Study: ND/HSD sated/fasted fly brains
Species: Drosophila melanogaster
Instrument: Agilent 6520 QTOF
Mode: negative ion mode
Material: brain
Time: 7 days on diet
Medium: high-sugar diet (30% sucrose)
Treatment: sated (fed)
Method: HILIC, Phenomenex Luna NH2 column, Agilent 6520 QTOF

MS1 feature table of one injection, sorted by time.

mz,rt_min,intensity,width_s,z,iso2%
703.875,11.13,9.7e2,5,-,-
706.015,11.15,3.3e3,23,-,-
591.050,11.15,3.0e3,9,-,-
405.012,11.15,2.9e3,21,-,-
856.911,11.15,2.3e3,8,-,-
880.024,11.15,2.3e3,6,-,-
568.927,11.15,2.2e3,16,-,-
691.986,11.15,2.1e3,17,-,-
1002.920,11.15,2.1e3,9,-,-
880.884,11.15,1.5e3,17,-,-
398.983,11.15,1.5e3,11,-,-
764.838,11.15,1.5e3,6,-,-
157.164,11.15,1.5e3,23,-,-
402.932,11.15,1.4e3,15,-,-
682.840,11.15,1.4e3,18,-,-
864.804,11.15,1.1e3,8,-,-
872.814,11.16,1.1e3,6,-,-
484.932,11.18,2.4e3,23,-,-
236.109,11.18,1.4e3,8,-,-
662.856,11.18,1.2e3,8,-,-
503.982,11.18,1.0e3,13,-,-
552.945,11.20,3.3e3,8,-,-
143.020,11.20,3.1e3,8,-,-
854.903,11.20,2.5e3,10,-,-
426.934,11.20,2.5e3,8,-,-
798.908,11.20,2.1e3,17,-,-
145.059,11.20,2.0e3,8,-,-
650.890,11.20,2.0e3,8,-,-
551.949,11.20,1.9e3,8,-,-
866.804,11.20,1.7e3,14,-,-
912.861,11.20,1.5e3,18,-,-
493.991,11.20,1.4e3,8,-,-
938.874,11.20,1.4e3,10,-,-
810.836,11.20,1.3e3,10,-,-
848.792,11.20,1.3e3,4,-,-
566.896,11.21,3.3e3,8,-,-
648.894,11.21,3.1e3,8,-,-
404.970,11.21,2.9e3,8,-,-
322.967,11.21,2.8e3,8,-,-
306.938,11.21,2.6e3,8,-,-
450.978,11.21,2.3e3,8,-,-
708.854,11.21,2.2e3,4,-,-
784.832,11.21,2.0e3,6,-,-
890.840,11.21,1.9e3,4,-,-
411.990,11.21,1.9e3,8,-,-
346.017,11.21,1.9e3,8,-,-
914.867,11.21,1.8e3,24,-,-
420.855,11.21,1.8e3,8,-,-
274.877,11.21,1.3e3,8,-,-
946.765,11.21,9.6e2,9,-,-
796.957,11.23,3.3e3,12,-,-
567.010,11.23,2.9e3,21,-,-
626.886,11.23,2.4e3,11,-,-
972.834,11.23,1.4e3,12,-,-
750.887,11.25,2.9e3,8,-,-
566.975,11.25,2.8e3,8,-,-
774.901,11.25,2.8e3,10,-,-
380.926,11.25,2.2e3,8,-,-
542.933,11.25,2.0e3,8,-,-
705.989,11.25,1.9e3,8,-,-
272.879,11.25,1.8e3,6,-,-
174.930,11.25,1.6e3,8,-,-
236.064,11.25,1.6e3,8,-,-
255.232,11.25,1.5e3,8,-,-
868.798,11.25,1.4e3,9,-,-
469.945,11.25,1.3e3,8,-,-
506.854,11.25,1.2e3,8,-,-
870.781,11.25,1.1e3,9,-,-
227.064,11.25,8.9e2,6,-,-
446.936,11.26,2.8e3,23,-,-
832.882,11.26,2.4e3,9,-,-
696.986,11.26,2.1e3,10,-,-
706.868,11.26,2.1e3,14,-,-
728.851,11.26,1.8e3,21,-,-
469.987,11.26,1.2e3,21,-,-
970.783,11.26,1.1e3,7,-,-
928.753,11.26,9.7e2,7,-,-
460.932,11.28,3.5e3,8,-,-
586.856,11.28,3.2e3,8,-,-
478.896,11.28,3.2e3,8,-,-
314.891,11.28,3.2e3,8,-,-
364.894,11.28,3.2e3,8,-,-
280.894,11.28,2.9e3,8,-,-
726.858,11.28,2.8e3,6,-,-
258.928,11.28,2.5e3,8,-,-
568.890,11.28,2.5e3,8,-,-
562.813,11.28,2.5e3,8,-,-
256.850,11.28,2.1e3,8,-,-
198.891,11.28,1.9e3,8,-,-
682.806,11.28,1.6e3,8,-,-
154.943,11.28,1.6e3,8,-,-
520.886,11.28,1.6e3,8,-,-
183.003,11.28,1.4e3,8,-,-
96.921,11.28,1.4e3,8,-,-
224.933,11.28,1.3e3,8,-,-
701.193,11.28,1.2e3,8,-,-
840.759,11.28,9.6e2,8,-,-
948.795,11.30,1.4e3,12,-,-
258.973,11.31,2.7e3,9,-,-
702.852,11.31,2.2e3,15,-,-
